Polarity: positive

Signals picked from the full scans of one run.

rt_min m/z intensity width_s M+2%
15.98 313.228 5.6e1 11 -
15.98 409.334 5.4e1 6 -
15.98 472.364 4.1e1 4 -
15.98 686.156 3.7e1 4 -
15.98 761.539 3.1e1 6 -
15.99 572.491 1.3e2 7 -
15.99 424.348 1.2e2 37 -
15.99 589.524 1.1e2 4 -
15.99 610.593 9.0e1 8 -
15.99 411.341 8.0e1 13 -
15.99 463.380 7.7e1 5 -
15.99 661.602 5.8e1 7 -
15.99 702.658 5.5e1 7 -
15.99 598.598 4.8e1 5 -
15.99 639.628 4.4e1 7 -
15.99 383.309 3.7e1 8 -
16.00 575.502 1.2e2 23 -
16.00 490.408 1.1e2 11 -
16.00 479.407 9.8e1 13 -
16.00 477.393 8.5e1 11 -
16.00 451.367 7.4e1 3 -
16.00 682.579 6.7e1 13 -
16.00 513.502 6.6e1 5 -
16.00 499.481 5.8e1 8 -
16.00 474.384 5.7e1 3 -
16.00 429.289 5.6e1 4 -
16.00 583.467 4.9e1 5 -
16.00 681.406 4.8e1 2 -
16.00 694.586 4.8e1 3 -
16.00 102.091 3.3e1 4 -
16.01 561.483 1.1e2 4 -
16.01 650.619 1.1e2 13 -
16.01 584.467 9.5e1 5 -
16.01 670.560 9.1e1 14 -
16.01 447.343 9.0e1 13 -
16.01 449.359 8.9e1 12 -
16.01 676.636 8.2e1 5 -
16.01 635.599 7.8e1 6 -
16.01 659.474 7.8e1 7 -
16.01 365.279 6.2e1 6 -
16.01 791.542 4.2e1 6 -
16.01 472.463 3.8e1 10 -
16.02 630.563 1.3e2 5 -
16.02 664.632 8.8e1 4 -
16.02 460.363 6.1e1 9 -
16.02 625.605 6.0e1 5 -
16.02 575.391 4.5e1 4 -
16.02 687.499 4.1e1 4 -
16.02 368.293 3.6e1 7 -
16.02 492.424 1.3e2 4 -
16.02 396.322 1.1e2 12 -
16.02 596.581 1.1e2 14 -
16.02 533.453 1.0e2 8 -
16.02 664.619 9.8e1 9 -
16.02 481.423 8.8e1 5 -
16.02 467.403 8.4e1 4 -
16.02 273.158 6.6e1 7 -
16.02 623.602 5.5e1 4 -
16.02 384.333 3.3e1 3 -
16.03 593.542 1.3e2 9 -
16.03 662.618 1.1e2 6 -
16.03 436.360 9.0e1 34 -
16.03 690.642 7.1e1 14 -
16.03 503.402 6.8e1 4 -
16.03 568.444 6.6e1 5 -
16.03 322.281 4.1e1 6 -
16.03 678.222 4.1e1 3 -
16.04 495.442 1.1e2 10 -
16.04 425.352 8.7e1 6 -
16.04 499.377 8.5e1 20 -
16.04 462.381 7.1e1 2 -
16.04 649.610 6.8e1 6 -
16.04 513.382 6.2e1 7 -
16.04 446.330 6.2e1 6 -
16.04 644.451 6.2e1 5 -
16.04 677.631 5.3e1 6 -
16.04 751.480 4.3e1 6 -
16.04 687.618 3.7e1 5 -
16.05 423.338 1.1e2 22 -
16.05 439.373 7.2e1 10 -
16.05 527.512 6.5e1 24 -
16.05 486.380 6.2e1 9 -
16.05 514.507 5.7e1 4 -
16.05 659.603 5.2e1 7 -
16.05 195.118 3.6e1 7 -
16.05 708.604 3.4e1 3 -
16.06 485.365 1.3e2 14 -
16.06 466.405 1.2e2 11 -
16.06 656.541 1.2e2 20 -
16.06 642.545 1.2e2 4 -
16.06 702.502 1.0e2 15 -
16.06 511.481 1.0e2 3 -
16.06 426.377 9.8e1 8 -
16.06 491.400 9.8e1 6 -
16.06 543.420 9.1e1 6 -
16.06 635.587 7.7e1 3 -
16.06 790.547 5.1e1 9 -
16.06 349.274 5.0e1 12 -
16.06 760.516 3.4e1 6 -
16.07 529.394 1.3e2 4 -
16.07 545.446 1.0e2 6 -
16.07 624.608 9.3e1 10 -
16.07 436.365 8.1e1 23 -
16.07 541.416 7.0e1 9 -
16.07 427.372 6.6e1 10 -
16.07 533.348 6.1e1 7 -
16.07 672.496 5.6e1 6 -
16.07 707.450 4.5e1 3 -
16.07 407.323 4.5e1 9 -
16.07 215.118 3.2e1 7 -
16.08 498.481 1.3e2 11 -
16.08 628.536 1.3e2 3 -
16.08 605.546 1.2e2 17 -
16.08 557.445 9.4e1 11 -
16.08 448.360 8.3e1 14 -
16.08 616.430 7.3e1 10 -
16.08 686.500 7.2e1 3 -
16.08 610.501 6.8e1 5 -
16.08 371.264 5.5e1 4 -
16.08 354.273 5.1e1 8 -
16.08 500.494 4.3e1 6 -
16.08 368.293 4.0e1 4 -
16.08 694.666 3.8e1 5 -
16.08 526.507 1.4e2 17 -
16.08 593.549 1.3e2 8 -
16.08 646.587 1.2e2 17 -
16.08 561.490 1.1e2 3 -
16.08 481.325 3.9e1 5 -
16.08 351.258 3.8e1 9 -
16.09 523.475 1.4e2 14 -
16.09 571.441 1.1e2 11 -
16.09 487.356 1.1e2 12 -
16.09 660.602 1.0e2 10 -
16.09 463.373 9.3e1 16 -
16.09 425.358 8.4e1 10 -
16.09 640.542 7.5e1 9 -
16.09 489.392 7.2e1 5 -
16.09 746.540 6.9e1 6 -
16.09 433.337 6.9e1 4 -
16.09 415.291 6.7e1 7 -
16.09 367.300 6.7e1 6 -
16.09 434.352 6.3e1 39 -
16.09 700.628 5.0e1 6 -
16.10 610.585 1.2e2 3 -
16.10 544.452 1.0e2 25 -
16.10 503.395 9.6e1 5 -
16.10 676.632 8.1e1 6 -
16.10 597.471 6.5e1 4 -
16.10 462.375 6.3e1 3 -
16.10 568.432 5.9e1 10 -
16.10 651.627 5.8e1 3 -
16.10 102.081 5.5e1 6 -
16.10 577.378 5.0e1 6 -
16.10 718.516 4.5e1 4 -
16.10 744.529 4.4e1 4 -
16.10 689.490 4.4e1 2 -
16.10 432.335 3.2e1 3 -
16.11 518.437 1.2e2 6 -
16.11 561.477 1.1e2 7 -
16.11 685.495 1.1e2 4 -
16.11 423.334 1.1e2 8 -
16.11 619.558 1.1e2 22 -
16.11 573.389 9.6e1 7 -
16.11 541.525 9.0e1 36 -
16.11 475.373 8.5e1 27 -
16.11 355.279 5.6e1 8 -
16.11 499.484 4.8e1 14 -
16.11 385.281 4.8e1 3 -
16.11 570.573 4.5e1 12 -
16.12 519.444 8.9e1 4 -
16.12 380.313 8.2e1 19 -
16.12 425.348 7.6e1 5 -
16.12 654.554 6.5e1 4 -
16.12 649.606 6.5e1 5 -
16.12 469.428 5.9e1 7 -
16.12 673.601 5.0e1 10 -
16.12 528.531 4.7e1 6 -
16.12 420.331 3.6e1 9 -
16.12 610.158 3.6e1 4 -
16.12 195.120 3.5e1 18 -
16.13 517.415 9.4e1 29 -
16.13 585.465 8.5e1 9 -
16.13 661.601 6.4e1 8 -
16.13 393.302 5.9e1 7 -
16.13 435.347 9.1e1 30 -
16.13 451.370 8.1e1 7 -
16.13 688.632 7.3e1 10 -
16.13 426.379 6.4e1 6 -
16.13 631.562 6.1e1 5 -
16.13 732.526 4.1e1 5 -
16.13 102.089 3.9e1 4 -
16.13 720.677 3.7e1 5 -
16.13 760.529 3.3e1 4 -
16.14 593.543 1.3e2 4 -
16.14 561.484 1.2e2 16 -
16.14 591.532 1.2e2 15 -
16.14 357.248 1.0e2 5 -
16.14 487.363 1.0e2 5 -
16.14 557.433 1.0e2 11 -
16.14 686.498 9.0e1 4 -
16.14 516.413 8.1e1 6 -
16.14 540.419 8.0e1 6 -
16.14 470.444 6.6e1 3 -
16.14 678.225 4.5e1 12 -
16.14 341.267 4.0e1 23 -
16.14 761.546 3.1e1 4 -
16.15 607.563 1.1e2 27 -
16.15 685.487 1.1e2 6 -
16.15 477.385 9.4e1 13 -
16.15 674.622 7.7e1 11 -
16.15 699.561 6.7e1 3 -
16.15 419.313 5.1e1 7 -
16.15 486.476 4.0e1 10 -
16.16 644.570 1.1e2 18 -
16.16 459.332 1.0e2 29 -
16.16 533.457 9.8e1 7 -
16.16 366.301 9.1e1 8 -
16.16 467.404 7.5e1 4 -
16.16 672.607 7.4e1 5 -
16.16 682.570 6.3e1 9 -
16.16 637.611 5.8e1 7 -
16.16 409.336 5.1e1 19 -
16.16 431.323 3.9e1 4 -
16.16 689.632 3.7e1 6 -
16.16 679.642 3.6e1 4 -
16.17 543.426 9.5e1 11 -
16.17 501.383 9.3e1 9 -
16.17 609.573 9.1e1 7 -
16.17 497.461 8.4e1 10 -
16.17 338.329 7.4e1 24 -
16.17 319.290 7.2e1 3 -
16.17 371.264 6.4e1 12 -
16.17 355.283 5.8e1 12 -
16.17 408.338 5.7e1 4 -
16.17 141.978 4.9e1 7 -
16.18 547.466 9.5e1 4 -
16.18 503.403 9.2e1 26 -
16.18 641.525 7.5e1 3 -
16.18 583.568 6.1e1 9 -
16.18 149.021 5.1e1 29 -
16.19 531.410 1.4e2 6 -
16.19 491.406 9.9e1 6 -
16.19 273.159 8.6e1 18 -
16.19 446.322 6.2e1 8 -
16.19 363.272 5.9e1 8 -
16.19 354.278 5.8e1 12 -
16.19 456.432 5.0e1 4 -
16.19 747.528 4.9e1 15 -
16.19 689.503 4.4e1 5 -
16.19 636.606 1.2e2 20 -
16.19 603.529 1.1e2 12 -
16.19 584.471 1.1e2 12 -
16.19 507.435 1.1e2 10 -
16.19 717.526 9.9e1 4 -
16.19 644.579 9.8e1 4 -
16.19 569.557 8.3e1 23 -
16.19 483.444 6.9e1 7 -
16.19 500.398 5.4e1 6 -
16.19 707.446 4.8e1 5 -
16.19 511.367 4.6e1 6 -
16.19 444.320 3.8e1 6 -
16.19 387.262 3.5e1 5 -
16.20 410.335 1.3e2 86 -
16.20 529.403 1.3e2 7 -
16.20 498.477 1.1e2 22 -
16.20 545.443 1.0e2 20 -
16.20 437.361 8.0e1 6 -
16.20 273.160 7.9e1 5 -
16.20 489.317 7.6e1 7 -
16.20 668.564 6.9e1 4 -
16.20 217.100 6.6e1 15 -
16.20 365.273 5.5e1 17 -
16.20 500.386 5.5e1 12 -
16.20 434.351 5.2e1 3 -
16.20 704.670 4.3e1 9 -
16.20 381.313 3.8e1 4 -
16.21 485.363 1.3e2 16 -
16.21 639.508 6.1e1 7 -
16.21 397.323 5.7e1 14 -
16.21 702.646 5.7e1 10 -
16.21 726.603 5.6e1 7 -
16.21 420.341 3.4e1 7 -
16.22 589.510 1.4e2 20 -
16.22 466.406 1.1e2 19 -
16.22 504.427 1.1e2 11 -
16.22 642.547 1.1e2 6 -
16.22 481.424 1.0e2 7 -
16.22 478.413 1.0e2 12 -
16.22 439.369 7.8e1 5 -
16.22 411.337 7.0e1 4 -
16.22 462.378 7.0e1 6 -
16.22 699.571 7.0e1 9 -
16.22 690.644 6.4e1 5 -
16.22 291.244 6.4e1 15 -
16.22 671.561 5.9e1 4 -
16.22 751.482 4.3e1 6 -
16.23 542.409 1.2e2 7 -
16.23 650.615 1.1e2 6 -
16.23 624.600 1.1e2 16 -
16.23 587.479 1.0e2 5 -
16.23 479.404 1.0e2 16 -
16.23 391.275 9.5e1 37 -
16.23 502.405 7.7e1 26 -
16.23 575.394 7.0e1 4 -
16.23 644.453 5.3e1 4 -
16.23 186.980 5.0e1 13 -
16.23 790.557 4.9e1 5 -
16.23 680.660 4.6e1 4 -
16.24 605.547 1.3e2 4 -
16.24 505.422 1.1e2 14 -
16.24 530.438 1.0e2 8 -
16.24 516.423 9.1e1 15 -
16.24 678.623 9.0e1 6 -
16.24 626.527 8.8e1 6 -
16.24 627.501 8.6e1 12 -
16.24 698.573 6.8e1 4 -
16.24 655.534 6.2e1 5 -
16.24 355.278 5.5e1 4 -
16.24 352.292 4.7e1 13 -
16.24 612.606 4.6e1 4 -
16.24 610.150 3.9e1 7 -
16.24 584.577 3.9e1 5 -
16.24 563.496 1.4e2 13 -
16.24 357.245 1.2e2 5 -
16.24 595.564 1.1e2 21 -
16.24 449.364 9.1e1 7 -
16.24 676.627 8.5e1 6 -
16.24 568.453 8.5e1 3 -
16.24 422.348 7.3e1 6 -
16.24 555.431 7.1e1 3 -
16.24 500.486 4.2e1 14 -
16.24 392.296 3.9e1 6 -
16.25 571.447 1.2e2 3 -
16.25 646.585 1.2e2 6 -
16.25 628.537 1.2e2 8 -
16.25 452.380 1.1e2 4 -
16.25 662.614 1.1e2 16 -
16.25 635.577 9.7e1 3 -
16.25 511.481 8.9e1 7 -
16.25 443.318 8.6e1 44 -
16.25 631.554 8.0e1 4 -
16.25 540.412 7.6e1 13 -
16.25 647.580 7.0e1 8 -
16.25 597.477 7.0e1 4 -
16.25 397.327 6.5e1 3 -
16.25 617.441 6.0e1 3 -
16.25 633.125 5.0e1 2 -
16.25 402.278 4.9e1 6 -
16.25 630.444 4.8e1 4 -
16.25 679.419 3.6e1 3 -
16.26 612.505 1.3e2 7 -
16.26 531.403 1.3e2 8 -
16.26 487.350 1.2e2 5 -
16.26 603.521 1.1e2 7 -
16.26 467.403 9.1e1 5 -
16.26 473.347 8.3e1 14 -
16.26 451.368 8.2e1 10 -
16.26 470.442 6.9e1 7 -
16.26 586.415 6.7e1 6 -
16.26 367.292 6.6e1 5 -
16.26 514.395 6.4e1 5 -
16.26 663.602 6.3e1 9 -
16.26 597.584 5.4e1 5 -
16.26 611.153 5.2e1 4 -
16.26 434.344 5.0e1 5 -
16.26 619.408 4.8e1 7 -
16.26 692.662 4.8e1 6 -
16.27 632.568 1.3e2 3 -
16.27 521.453 1.2e2 4 -
16.27 621.571 1.1e2 16 -
16.27 702.504 1.1e2 6 -
16.27 487.356 9.5e1 12 -
16.27 461.357 9.0e1 19 -
16.27 490.410 8.9e1 13 -
16.27 371.089 6.5e1 4 -
16.28 581.552 1.1e2 7 -
16.28 379.289 1.1e2 39 -
16.28 670.562 1.0e2 6 -
16.28 527.405 9.2e1 17 -
16.28 477.390 8.4e1 5 -
16.28 411.343 7.8e1 2 -
16.28 660.470 6.1e1 7 -
16.28 663.436 5.7e1 26 -
16.28 471.342 5.6e1 9 -
16.28 368.295 5.2e1 13 -
16.28 511.369 4.1e1 9 -
16.29 553.521 1.3e2 9 -
16.29 567.538 1.1e2 7 -
16.29 478.404 9.6e1 5 -
16.29 674.613 9.6e1 10 -
16.29 146.978 8.7e1 64 -
16.29 488.388 7.0e1 9 -
16.29 349.277 6.2e1 15 -
16.29 313.224 6.0e1 12 -
16.29 744.527 4.9e1 3 -
16.30 556.432 1.3e2 5 -
16.30 455.366 1.1e2 6 -
16.30 547.466 9.7e1 3 -
16.30 513.384 9.3e1 4 -
16.30 519.431 9.2e1 7 -
